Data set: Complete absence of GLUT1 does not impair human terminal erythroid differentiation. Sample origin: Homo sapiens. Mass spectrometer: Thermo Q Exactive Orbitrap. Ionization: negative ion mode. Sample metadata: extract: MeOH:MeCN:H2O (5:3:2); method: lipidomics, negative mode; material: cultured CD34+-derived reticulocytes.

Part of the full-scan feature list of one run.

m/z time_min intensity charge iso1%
504.9408 0.28 1.0e6 - -
422.9197 0.28 9.6e5 - -
520.9147 0.28 9.4e5 - -
170.0425 0.28 9.1e5 - -
200.9720 0.28 9.0e5 - -
438.9114 0.28 9.0e5 - -
239.0776 0.28 8.5e5 - -
660.8777 0.28 7.1e5 - -
274.8873 0.28 7.0e5 - -
586.9443 0.28 6.9e5 - -
623.0627 0.28 6.6e5 - -
260.9104 0.28 6.4e5 - -
156.0268 0.28 5.9e5 - -
143.0338 0.28 5.9e5 - -
356.8909 0.28 5.9e5 - -
260.9756 0.28 5.8e5 - -
658.8796 0.28 5.7e5 - -
534.8916 0.28 5.3e5 - -
475.0304 0.28 4.6e5 - -
181.0709 0.28 4.5e5 - -
557.0335 0.28 4.4e5 - -
171.0265 0.28 4.3e5 - -
332.8464 0.28 3.9e5 - -
200.0534 0.28 3.7e5 - -
496.8520 0.28 3.6e5 - -
592.8499 0.28 3.3e5 - -
358.8877 0.28 2.9e5 - -
377.9927 0.28 2.7e5 - -
439.0535 0.28 2.2e5 - -
141.0157 0.30 4.8e7 1 4
305.0232 0.30 1.8e7 1 9
387.0263 0.30 1.7e7 1 11
223.0196 0.30 1.1e7 1 7
469.0292 0.30 7.9e6 1 13
444.9849 0.30 4.6e6 1 11
282.9578 0.30 4.4e6 - -
551.0326 0.30 4.2e6 - -
403.0001 0.30 3.8e6 1 10
401.0976 0.30 3.3e6 1 14
485.0033 0.30 3.1e6 1 13
